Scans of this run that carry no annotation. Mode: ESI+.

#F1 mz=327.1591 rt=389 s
69.0702 (1)
81.0700 (1)
95.0856 (1)
252.1137 (2)
253.1214 (3)
267.1371 (1)
268.1086 (2)
269.1150 (3)
280.1078 (2)
281.1171 (16)
282.1209 (3)
283.1327 (7)
284.1363 (3)
295.1337 (2)
296.1406 (100)
297.1118 (14)
297.1445 (14)
298.1169 (1)
311.1274 (9)
312.1352 (54)
313.1385 (7)
327.1586 (14)

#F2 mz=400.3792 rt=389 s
55.0550 (2)
56.0503 (5)
57.0706 (5)
60.0451 (100)
67.0550 (3)
69.0706 (5)
71.0863 (4)
74.0606 (4)
81.0705 (5)
83.0861 (6)
85.1017 (3)
90.0556 (2)
93.0704 (2)
95.0859 (6)
97.1014 (4)
100.1126 (2)
105.0338 (3)
109.1014 (4)
135.1171 (2)
144.1384 (37)
252.2689 (5)
254.2845 (3)
264.2684 (5)
270.2795 (8)
282.2792 (28)
283.2846 (3)
300.2901 (13)
301.2937 (2)

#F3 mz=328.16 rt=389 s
57.0705 (2)
69.0704 (2)
71.0862 (2)
75.0266 (1)
81.0703 (3)
83.0860 (2)
93.0370 (1)
95.0859 (3)
97.1014 (2)
109.1014 (2)
241.1225 (2)
253.1215 (5)
267.1386 (1)
269.1162 (6)
280.1086 (2)
281.1169 (19)
282.1210 (7)
284.1360 (3)
295.1330 (1)
296.1406 (100)
297.1117 (16)
297.1442 (36)
298.1152 (5)
298.1477 (3)
312.1352 (52)
313.1386 (20)
314.1414 (2)
328.1617 (5)

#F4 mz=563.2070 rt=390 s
201.0909 (2)
209.0959 (2)
227.1065 (7)
239.1064 (6)
241.0868 (4)
241.1221 (38)
242.1251 (3)
251.1062 (3)
252.1143 (4)
253.1221 (12)
255.1014 (58)
256.1059 (6)
267.1014 (14)
268.1072 (3)
269.1170 (63)
270.1204 (6)
281.1170 (20)
282.1216 (2)
283.0963 (21)
284.0995 (2)
295.0962 (100)
296.0998 (11)
307.0961 (2)
309.1118 (4)
503.1864 (2)
534.2054 (3)
535.2108 (6)
563.2121 (2)

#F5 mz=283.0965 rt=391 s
57.0700 (1)
69.0704 (1)
83.0860 (1)
95.0858 (1)
97.1015 (1)
223.1115 (3)
224.0831 (1)
240.0779 (29)
241.0815 (3)
255.1013 (100)
256.1047 (12)
283.0966 (28)

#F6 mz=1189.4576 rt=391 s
223.1115 (1)
227.1067 (6)
240.0777 (2)
241.1220 (2)
251.1068 (2)
253.1222 (2)
255.1016 (100)
256.1052 (10)
267.1021 (1)
269.1172 (15)
270.1210 (2)
279.1017 (4)
281.1173 (2)
283.0969 (77)
283.1315 (8)
284.1004 (16)
284.1360 (1)
295.0964 (8)
297.1119 (5)
298.1188 (3)
299.1277 (3)
311.1279 (36)
312.1353 (61)
313.1405 (17)
314.1442 (1)

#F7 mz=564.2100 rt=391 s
209.0955 (2)
227.1066 (6)
239.1065 (6)
240.1097 (2)
241.0868 (4)
241.1223 (43)
242.1257 (12)
251.1066 (4)
252.1142 (5)
253.1221 (14)
254.1256 (4)
255.1016 (59)
256.1054 (18)
267.1015 (14)
268.1060 (5)
269.1172 (61)
270.1205 (20)
281.1172 (19)
282.1210 (7)
283.0964 (22)
284.1000 (8)
295.0965 (100)
296.0999 (33)
297.1035 (3)
307.0971 (2)
534.2051 (2)
535.2117 (5)
536.2156 (3)

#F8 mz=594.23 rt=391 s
223.1113 (2)
227.1065 (11)
240.0768 (2)
241.1220 (3)
251.1064 (3)
253.1220 (2)
255.1013 (100)
256.1065 (3)
267.1008 (1)
269.1169 (26)
270.1210 (2)
279.1015 (4)
281.1167 (3)
283.0962 (45)
283.1320 (11)
284.1007 (5)
295.0963 (7)
297.1120 (5)
298.1188 (3)
299.1276 (2)
311.1275 (19)
312.1353 (53)
313.1407 (8)

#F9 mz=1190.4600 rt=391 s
223.1116 (2)
227.1065 (8)
240.0777 (2)
241.1216 (1)
251.1061 (3)
253.1221 (2)
255.1013 (100)
256.1049 (22)
257.1077 (1)
267.1016 (1)
269.1168 (12)
270.1202 (3)
279.1014 (5)
281.1169 (3)
283.0965 (51)
283.1320 (11)
284.1004 (19)
284.1359 (3)
285.1034 (2)
295.0962 (9)
296.1001 (2)
297.1120 (2)
298.1180 (2)
299.1270 (3)
311.1275 (48)
312.1343 (51)
313.1399 (21)
314.1441 (4)

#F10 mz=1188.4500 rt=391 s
223.1111 (1)
227.1065 (3)
240.0772 (2)
241.1215 (1)
251.1065 (2)
253.1217 (1)
255.1013 (73)
256.1060 (2)
269.1169 (15)
279.1014 (4)
281.1170 (2)
283.0964 (100)
283.1304 (7)
284.1000 (8)
295.0960 (6)
297.1116 (3)
298.1187 (1)
299.1275 (2)
311.1275 (33)
312.1350 (74)
313.1404 (10)

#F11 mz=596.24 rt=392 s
223.1119 (3)
227.1069 (15)
228.1103 (3)
241.1219 (2)
251.1071 (4)
253.1222 (3)
255.1019 (100)
256.1054 (28)
257.1077 (2)
267.1019 (2)
269.1176 (16)
270.1212 (6)
279.1019 (5)
280.1051 (2)
281.1182 (3)
283.0969 (18)
283.1330 (14)
284.1011 (8)
284.1371 (4)
295.0967 (8)
296.0999 (2)
297.1114 (2)
298.1190 (3)
299.1270 (3)
311.1282 (22)
312.1352 (33)
313.1404 (15)
314.1451 (2)

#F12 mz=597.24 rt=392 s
227.1070 (18)
228.1103 (14)
251.1069 (5)
252.1105 (5)
253.1224 (4)
255.1020 (100)
256.1053 (90)
257.1078 (19)
269.1175 (17)
270.1210 (16)
271.1245 (4)
279.1020 (5)
280.1055 (6)
281.1168 (4)
282.1219 (4)
283.0970 (14)
283.1328 (16)
284.1007 (18)
284.1367 (15)
285.1043 (7)
295.0969 (7)
296.1004 (7)
298.1183 (5)
299.1254 (5)
311.1281 (19)
312.1336 (44)
313.1390 (37)
314.1434 (12)

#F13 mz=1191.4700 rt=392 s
223.1117 (2)
227.1070 (8)
228.1105 (3)
251.1073 (3)
253.1226 (3)
255.1020 (100)
256.1054 (40)
257.1079 (6)
269.1175 (12)
270.1210 (6)
279.1021 (6)
280.1055 (3)
281.1176 (3)
282.1227 (2)
283.0970 (42)
283.1324 (14)
284.1009 (24)
284.1362 (6)
285.1040 (6)
295.0968 (9)
296.1003 (4)
297.1108 (2)
298.1189 (2)
299.1273 (3)
311.1283 (51)
312.1342 (63)
313.1396 (31)
314.1442 (8)

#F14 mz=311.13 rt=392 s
98.0964 (2)
208.0872 (3)
209.0954 (2)
223.1114 (78)
224.1149 (8)
236.0827 (4)
237.0887 (1)
240.1141 (1)
241.1219 (14)
248.0828 (1)
251.1064 (62)
252.1122 (12)
253.0855 (1)
253.1219 (10)
254.0936 (3)
255.1376 (1)
268.1089 (8)
269.1168 (79)
279.1013 (24)
280.1051 (4)
281.1172 (1)
283.1325 (100)
284.1360 (15)
297.1118 (7)
311.1273 (26)

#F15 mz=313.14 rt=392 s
223.1108 (3)
224.1149 (11)
225.1197 (3)
238.0982 (5)
239.1054 (2)
241.1221 (22)
242.1255 (7)
250.0986 (3)
252.1102 (9)
253.1221 (100)
254.0942 (3)
254.1256 (14)
255.1009 (5)
269.1168 (89)
270.1208 (46)
271.1253 (5)
280.1047 (4)
281.1169 (44)
282.1242 (39)
283.0961 (10)
283.1293 (6)
284.1357 (13)
285.1407 (6)
295.1316 (2)
297.1123 (7)
298.1194 (69)
299.1230 (8)
313.1407 (29)

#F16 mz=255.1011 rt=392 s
69.0702 (1)
83.0858 (1)
97.1013 (1)
183.0800 (1)
195.0802 (4)
196.0877 (3)
197.0591 (2)
197.0955 (1)
209.0956 (3)
211.0745 (1)
212.0828 (8)
213.0874 (1)
223.0753 (1)
224.0828 (5)
225.0872 (1)
226.0979 (1)
227.1063 (68)
228.1096 (8)
239.0699 (1)
240.0777 (58)
241.0817 (7)
255.1012 (100)

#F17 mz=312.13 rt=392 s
208.0886 (2)
209.0946 (2)
223.1114 (38)
224.1150 (13)
236.0828 (3)
237.0881 (1)
238.0983 (1)
241.1220 (21)
242.1256 (2)
251.1064 (30)
252.1109 (14)
253.1218 (31)
254.0928 (3)
254.1255 (2)
255.1004 (1)
268.1085 (4)
269.1168 (100)
270.1209 (14)
279.1013 (10)
280.1055 (5)
281.1168 (11)
282.1246 (8)
283.0977 (2)
283.1323 (43)
284.1359 (18)
285.1396 (2)
297.1115 (10)
298.1194 (20)

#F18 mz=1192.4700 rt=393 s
223.1115 (3)
227.1065 (9)
228.1101 (5)
251.1067 (4)
253.1219 (3)
255.1015 (100)
256.1049 (59)
257.1073 (15)
269.1170 (12)
270.1205 (8)
279.1013 (7)
280.1050 (5)
281.1167 (4)
283.0965 (41)
283.1321 (15)
284.1003 (30)
284.1357 (10)
285.1032 (12)
285.1390 (3)
295.0964 (9)
296.0995 (6)
298.1187 (3)
299.1263 (4)
311.1277 (57)
312.1332 (74)
313.1383 (47)
314.1427 (17)
315.1465 (3)

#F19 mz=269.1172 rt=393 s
69.0705 (1)
81.0703 (1)
95.0860 (1)
209.0960 (12)
210.1027 (3)
213.1273 (4)
223.1114 (1)
225.0910 (2)
226.0987 (15)
227.1027 (2)
238.0990 (1)
241.1222 (100)
242.1255 (11)
253.0851 (2)
254.0935 (23)
255.0985 (3)
269.1170 (47)

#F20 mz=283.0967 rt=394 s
223.1118 (3)
240.0782 (26)
241.0824 (3)
255.1017 (100)
256.1049 (10)
283.0970 (27)

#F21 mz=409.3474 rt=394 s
69.0705 (19)
81.0705 (32)
83.0860 (11)
93.0704 (20)
95.0860 (75)
105.0703 (21)
107.0859 (53)
109.1015 (45)
119.0858 (25)
121.1015 (61)
123.1171 (20)
133.1013 (29)
135.1169 (29)
145.1011 (15)
147.1170 (31)
149.1326 (67)
159.1171 (13)
161.1325 (23)
163.1483 (41)
173.1329 (10)
175.1483 (43)
177.1639 (96)
187.1482 (32)
189.1640 (32)
191.1798 (19)
201.1639 (12)
203.1796 (100)
205.1589 (69)

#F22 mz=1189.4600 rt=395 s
227.1068 (3)
240.0777 (2)
241.1212 (1)
251.1063 (1)
253.1221 (1)
255.1016 (61)
256.1053 (7)
269.1172 (15)
270.1207 (3)
279.1018 (3)
281.1172 (2)
283.0967 (100)
283.1314 (6)
284.1002 (21)
285.1029 (1)
295.0963 (4)
297.1124 (4)
298.1179 (2)
299.1276 (2)
311.1279 (31)
312.1355 (77)
313.1396 (19)

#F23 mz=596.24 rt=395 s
223.1114 (3)
227.1065 (16)
228.1093 (2)
241.1217 (3)
251.1063 (5)
253.1217 (3)
255.1013 (100)
256.1049 (29)
257.1080 (2)
267.1013 (2)
269.1168 (22)
270.1203 (8)
279.1012 (7)
280.1053 (2)
281.1172 (4)
283.0964 (23)
283.1324 (18)
284.1006 (13)
284.1363 (5)
285.1045 (2)
295.0963 (6)
297.1114 (4)
298.1184 (5)
299.1266 (3)
311.1274 (27)
312.1346 (41)
313.1393 (20)
314.1432 (3)

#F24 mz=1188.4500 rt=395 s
240.0768 (2)
255.1013 (34)
256.1051 (2)
269.1169 (12)
279.1016 (1)
283.0963 (100)
284.0997 (8)
295.0961 (2)
297.1118 (4)
298.1192 (1)
311.1274 (14)
312.1352 (71)
313.1392 (7)

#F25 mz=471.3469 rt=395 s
69.0703 (30)
81.0705 (35)
83.0860 (24)
93.0702 (26)
95.0858 (71)
97.1013 (30)
107.0857 (54)
109.1013 (47)
119.0855 (53)
121.1010 (48)
123.1169 (29)
133.1009 (47)
135.1166 (31)
147.1162 (27)
149.1322 (27)
159.1166 (23)
161.1326 (28)
163.1481 (34)
173.1328 (27)
175.1478 (53)
177.1631 (28)
187.1478 (78)
189.1636 (86)
201.1636 (54)
203.1791 (31)
215.1792 (100)
229.1947 (92)
425.3395 (23)

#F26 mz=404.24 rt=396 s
57.0705 (6)
61.0290 (4)
63.9167 (3)
68.9974 (1)
95.0859 (1)
105.0336 (1)
111.0077 (3)
129.0182 (100)
130.0216 (9)
139.0025 (19)
140.0061 (2)
157.0130 (24)
158.0165 (3)
185.0807 (25)
186.0841 (5)

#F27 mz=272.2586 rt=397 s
55.0550 (40)
57.0706 (57)
67.0549 (10)
69.0705 (100)
71.0861 (36)
72.0449 (6)
81.0704 (26)
83.0860 (96)
85.1018 (16)
86.0605 (10)
93.0703 (11)
95.0859 (28)
97.0653 (13)
97.1016 (79)
100.0761 (18)
107.0857 (15)
109.1016 (14)
111.0806 (16)
111.1170 (23)
114.0915 (16)
121.1014 (18)
125.0963 (6)
129.0183 (36)
135.1170 (15)
139.0027 (8)
149.1327 (10)
163.1483 (8)
254.2478 (7)

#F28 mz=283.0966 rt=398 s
55.0538 (2)
57.0695 (3)
67.0537 (1)
69.0693 (5)
69.0734 (1)
71.0849 (2)
81.0691 (6)
83.0847 (5)
89.0588 (3)
93.0689 (1)
95.0845 (6)
97.1002 (3)
107.0845 (1)
109.1001 (4)
121.1012 (2)
123.1169 (2)
135.1169 (2)
137.1312 (1)
149.1311 (1)
223.1114 (3)
231.8996 (2)
236.8789 (1)
240.0779 (26)
241.0821 (3)
255.1014 (100)
256.1047 (11)
268.1088 (2)
283.0967 (28)

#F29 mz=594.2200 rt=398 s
223.1115 (2)
227.1068 (9)
229.1229 (4)
239.1069 (2)
240.0783 (2)
241.1227 (4)
251.1072 (4)
253.1225 (3)
254.0949 (3)
255.1016 (100)
256.1057 (5)
267.1021 (3)
269.1172 (80)
270.1206 (11)
279.1017 (7)
281.1175 (3)
283.0969 (80)
283.1322 (11)
284.1007 (9)
295.0967 (6)
297.1122 (70)
298.1168 (23)
299.1248 (3)
309.1118 (2)
311.1278 (23)
312.1356 (87)
313.1403 (11)
337.1066 (4)

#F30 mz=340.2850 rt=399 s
55.0550 (7)
57.0706 (6)
60.0451 (33)
67.0549 (5)
69.0705 (23)
71.0862 (4)
81.0704 (11)
83.0861 (19)
95.0860 (11)
97.1016 (15)
107.0859 (4)
109.1016 (8)
111.1171 (6)
114.1281 (14)
121.1012 (5)
123.1173 (4)
133.1012 (6)
135.1168 (4)
147.1169 (4)
161.1324 (4)
182.1541 (8)
200.1648 (8)
263.2375 (3)
280.2635 (34)
281.2668 (4)
298.2741 (100)
299.2777 (11)
340.2848 (7)

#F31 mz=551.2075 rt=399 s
81.0701 (1)
215.1060 (4)
224.0834 (8)
225.0910 (7)
226.0976 (3)
227.1057 (1)
229.1233 (2)
239.1069 (100)
240.1124 (34)
241.1215 (15)
255.1018 (17)
256.1058 (2)
267.1018 (64)
268.1060 (9)
269.1172 (17)
270.1211 (2)
281.0805 (2)
283.0967 (18)
284.1013 (4)
285.1118 (2)
295.0968 (7)
308.0674 (1)
323.0917 (31)
324.0950 (4)
462.1818 (1)
465.1728 (1)
480.1925 (3)
508.1966 (2)

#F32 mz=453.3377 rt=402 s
69.0706 (10)
81.0706 (15)
95.0861 (28)
105.0340 (100)
107.0860 (24)
109.1017 (24)
119.0859 (32)
121.1017 (20)
133.1014 (23)
135.1173 (11)
145.1013 (14)
147.1171 (14)
159.1170 (12)
161.1328 (17)
163.1481 (15)
175.1485 (18)
177.1639 (13)
187.1484 (38)
189.1641 (27)
201.1641 (43)
203.1798 (19)
205.1589 (12)
213.1636 (11)
215.1798 (20)
219.1749 (11)
229.1954 (14)
241.1951 (12)
407.3320 (25)

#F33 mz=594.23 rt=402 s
227.1069 (1)
238.0988 (1)
241.0874 (1)
241.1226 (19)
253.1225 (1)
254.0946 (2)
255.1019 (48)
256.1092 (27)
257.1130 (2)
269.1175 (100)
270.1232 (6)
281.1177 (2)
283.0972 (10)
283.1322 (2)
284.1019 (2)
297.1125 (27)
298.1199 (20)
299.1270 (6)
309.1125 (1)
311.1278 (3)
312.1361 (10)
313.1406 (1)

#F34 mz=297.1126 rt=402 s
57.0699 (1)
63.9556 (1)
63.9594 (1)
67.0542 (1)
69.0698 (1)
81.0705 (2)
83.0861 (2)
93.0704 (1)
95.0861 (2)
97.1007 (1)
107.0853 (1)
109.1007 (1)
135.1171 (1)
209.0966 (1)
226.0982 (1)
237.0920 (2)
238.0990 (1)
241.0861 (2)
241.1226 (6)
254.0941 (31)
255.1014 (17)
256.1094 (6)
269.1176 (100)
270.1209 (11)
283.0962 (1)
297.1128 (26)

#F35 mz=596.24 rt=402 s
226.0990 (1)
227.1063 (1)
237.0907 (1)
238.0992 (1)
241.1226 (19)
242.1259 (5)
253.1225 (1)
254.0943 (2)
255.1019 (16)
256.1074 (12)
257.1125 (4)
269.1176 (100)
270.1213 (33)
271.1247 (3)
281.1174 (2)
283.0966 (2)
283.1328 (1)
284.1024 (2)
297.1125 (14)
298.1184 (11)
299.1262 (8)
300.1306 (2)
309.1116 (1)
311.1282 (2)
312.1357 (3)
313.1419 (2)

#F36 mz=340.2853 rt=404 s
55.0550 (8)
57.0707 (7)
60.0452 (37)
63.8845 (4)
67.0549 (7)
69.0706 (19)
71.0862 (5)
81.0705 (12)
83.0861 (19)
93.0705 (4)
95.0861 (15)
97.1017 (16)
109.1016 (9)
111.1173 (5)
121.1015 (5)
123.1171 (6)
133.1016 (5)
142.1593 (17)
147.1171 (5)
154.1227 (6)
172.1334 (8)
245.2259 (4)
263.2372 (5)
280.2638 (41)
281.2671 (5)
298.2745 (100)
299.2778 (13)
340.2858 (6)

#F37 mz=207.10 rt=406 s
81.0704 (1)
91.0547 (1)
93.0703 (1)
95.0859 (1)
105.0702 (1)
107.0860 (1)
115.9643 (37)
119.0858 (5)
121.0652 (1)
121.1013 (2)
123.0803 (1)
133.9747 (6)
135.0805 (1)
136.0886 (1)
147.0805 (1)
149.0597 (1)
151.0755 (4)
151.1118 (2)
162.0675 (1)
163.0751 (2)
164.0832 (18)
165.0867 (1)
165.9909 (1)
177.0914 (2)
184.0014 (1)
189.1636 (1)
192.0780 (7)
207.1016 (100)

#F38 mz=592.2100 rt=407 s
73.0654 (12)
447.1195 (16)
475.1080 (11)
488.1651 (20)
489.1735 (19)
499.1526 (15)
500.1594 (12)
503.1839 (11)
504.1997 (11)
505.1305 (12)
505.1644 (13)
506.1343 (18)
516.1552 (38)
517.1628 (44)
518.1688 (20)
531.1808 (100)
532.1849 (76)
533.1582 (45)
534.1626 (29)
548.1830 (44)
549.1878 (32)
559.1750 (41)
560.1794 (31)
561.1535 (18)
562.1597 (12)
574.1975 (17)
576.1776 (17)
577.1817 (12)

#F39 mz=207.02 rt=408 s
81.0704 (1)
93.0703 (1)
95.0859 (2)
102.9566 (1)
109.1015 (1)
115.9643 (100)
116.9719 (2)
119.0857 (3)
121.1014 (1)
133.9746 (28)
138.9803 (1)
142.9749 (2)
151.0756 (3)
151.1117 (1)
156.9906 (2)
164.0832 (7)
165.9909 (2)
184.0016 (4)
192.0780 (4)

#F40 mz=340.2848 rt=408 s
55.0549 (8)
57.0706 (11)
60.0451 (37)
67.0548 (8)
69.0705 (23)
71.0862 (7)
81.0704 (18)
83.0860 (20)
95.0859 (18)
97.1015 (17)
109.1016 (12)
111.1171 (6)
119.0859 (5)
121.1015 (5)
123.1171 (5)
133.1014 (7)
137.0959 (5)
142.1591 (16)
147.1171 (6)
154.1225 (6)
172.1332 (6)
245.2265 (5)
263.2374 (4)
280.2635 (40)
281.2666 (5)
298.2740 (100)
299.2773 (12)
340.2837 (7)

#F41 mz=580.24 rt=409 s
64.0704 (5)
236.1193 (6)
237.1264 (8)
239.1068 (8)
240.1130 (5)
253.1224 (19)
254.1267 (6)
255.1017 (7)
264.1140 (6)
265.1219 (14)
266.1282 (9)
269.1177 (5)
281.1172 (75)
282.1209 (24)
283.1311 (6)
296.1408 (100)
297.1120 (5)
297.1437 (34)
298.1195 (4)
519.2184 (27)
520.2207 (21)
536.2158 (11)
537.2205 (5)
547.2144 (5)
549.1914 (5)
550.1946 (4)
564.2143 (7)
565.2194 (5)

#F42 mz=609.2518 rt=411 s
229.1228 (34)
243.1387 (15)
268.1098 (15)
269.1178 (45)
270.1214 (10)
280.1115 (11)
283.1335 (73)
284.1377 (8)
285.1118 (9)
296.1056 (16)
297.1128 (100)
298.1187 (37)
311.1277 (26)
484.1618 (9)
499.1917 (13)
514.2161 (8)
515.1857 (17)
516.1929 (12)
517.2031 (14)
530.2119 (18)
531.2192 (10)
533.1981 (19)
542.2103 (10)
545.2363 (16)
548.2233 (8)
561.1893 (10)
576.2150 (12)
594.2275 (20)

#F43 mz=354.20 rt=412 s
69.0706 (2)
81.0705 (3)
82.0739 (1)
95.0861 (2)
201.0426 (2)
202.0456 (3)
203.1069 (1)
216.0659 (72)
217.0692 (100)
218.0713 (20)
339.9904 (2)

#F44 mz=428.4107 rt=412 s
55.0550 (4)
56.0503 (5)
57.0707 (10)
60.0452 (100)
67.0550 (7)
69.0706 (11)
71.0863 (7)
74.0608 (6)
81.0705 (12)
83.0862 (9)
85.1017 (4)
93.0705 (5)
95.0860 (13)
97.0291 (4)
97.1018 (7)
107.0859 (5)
109.1016 (7)
121.1015 (6)
123.1172 (4)
135.1170 (4)
165.0911 (5)
172.1698 (31)
186.1860 (4)
252.2692 (4)
264.2682 (4)
270.2793 (8)
282.2795 (23)
300.2901 (11)

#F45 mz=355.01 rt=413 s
57.0698 (1)
69.0331 (1)
69.0696 (1)
81.0693 (2)
93.0691 (1)
95.0848 (2)
97.1008 (1)
107.0850 (1)
109.1003 (1)
119.0845 (1)
145.1000 (1)
165.0913 (2)
189.0902 (1)
203.1069 (5)
205.1216 (1)
216.0659 (10)
217.0692 (25)
218.0715 (26)
219.0742 (2)
266.9963 (1)
271.1681 (1)
308.9001 (2)
311.9944 (1)
339.9906 (37)
340.9940 (3)
355.0141 (100)

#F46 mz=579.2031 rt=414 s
283.0974 (4)
296.1418 (4)
453.1336 (4)
458.1890 (8)
465.1686 (10)
475.1942 (18)
476.2048 (5)
477.1705 (10)
478.1377 (12)
490.2158 (36)
491.2135 (6)
492.1908 (4)
493.1666 (41)
494.1749 (8)
503.1862 (28)
504.1838 (5)
505.1613 (5)
506.1331 (5)
508.1533 (4)
517.2023 (30)
518.2101 (100)
519.1758 (36)
520.1874 (21)
535.1793 (4)
536.1804 (12)
547.1749 (10)
548.1799 (8)
564.1769 (10)

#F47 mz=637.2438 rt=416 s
224.1195 (7)
236.1198 (10)
237.1272 (8)
253.1221 (17)
263.1064 (4)
264.1149 (4)
265.1222 (10)
266.1293 (6)
281.1173 (69)
282.1210 (8)
283.1325 (22)
296.1407 (100)
297.1440 (10)
312.1353 (4)
531.1810 (3)
545.1957 (7)
546.2034 (4)
565.2214 (7)
566.2214 (4)
573.1919 (6)
577.2224 (41)
578.2262 (10)
593.2179 (15)
594.2217 (11)
605.2167 (8)
606.2205 (3)
607.1986 (4)
622.2197 (5)

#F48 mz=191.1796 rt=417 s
55.0549 (5)
57.0706 (4)
67.0548 (4)
69.0705 (24)
79.0547 (3)
81.0704 (11)
83.0860 (14)
93.0703 (17)
95.0859 (66)
96.0892 (3)
97.1016 (10)
105.0702 (2)
107.0858 (35)
108.0892 (2)
109.1014 (39)
110.1048 (2)
111.1171 (1)
121.1013 (76)
122.1047 (4)
123.1170 (6)
135.1169 (66)
136.1201 (5)
147.1164 (2)
149.1325 (21)
150.1356 (2)
163.1481 (3)
173.1324 (2)
191.1794 (100)

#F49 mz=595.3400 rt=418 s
60.0451 (16)
255.1018 (24)
269.1172 (15)
270.1216 (13)
283.0968 (10)
283.1328 (9)
297.1136 (10)
299.1296 (16)
312.1364 (9)
434.2119 (8)
435.2195 (8)
436.2273 (43)
438.2426 (13)
449.2356 (65)
450.2386 (13)
451.2510 (100)
452.2545 (24)
453.2669 (88)
454.2704 (17)
465.2676 (12)
467.2388 (14)
469.2611 (13)
470.2703 (32)
471.2758 (24)
484.2487 (53)
485.2515 (8)
493.2853 (64)
494.2889 (14)

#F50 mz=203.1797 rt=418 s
55.0550 (6)
63.9110 (5)
67.0549 (5)
69.0705 (10)
81.0704 (16)
83.0861 (5)
91.0545 (5)
93.0703 (7)
95.0860 (36)
97.1015 (3)
105.0703 (27)
107.0858 (19)
109.1015 (27)
119.0858 (38)
121.1013 (13)
123.1171 (5)
133.1013 (57)
134.1048 (4)
135.1170 (5)
145.1010 (3)
147.0806 (4)
147.1168 (63)
148.1201 (5)
161.0961 (3)
161.1325 (30)
174.1403 (4)
175.1483 (10)
203.1795 (100)

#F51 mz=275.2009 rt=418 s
69.0704 (2)
81.0703 (2)
83.0861 (2)
95.0860 (3)
105.0702 (3)
107.0859 (3)
109.1015 (3)
119.0858 (6)
121.1014 (6)
123.1169 (3)
133.1012 (3)
135.1169 (2)
145.1013 (2)
147.1166 (2)
159.1169 (10)
161.1330 (2)
173.1326 (8)
175.1487 (1)
187.1481 (14)
188.1516 (2)
205.1223 (2)
207.1379 (2)
219.1375 (1)
229.1952 (100)
230.1985 (13)
247.2058 (1)
257.1903 (1)
275.2005 (7)

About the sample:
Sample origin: Euphorbiaceae
Acquired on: Q-Exactive Plus
Preparation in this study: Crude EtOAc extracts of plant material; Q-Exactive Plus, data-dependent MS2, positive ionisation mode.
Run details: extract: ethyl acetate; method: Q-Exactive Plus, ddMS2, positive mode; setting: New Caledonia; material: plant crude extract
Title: New Caledonian Euphorbiaceae part1
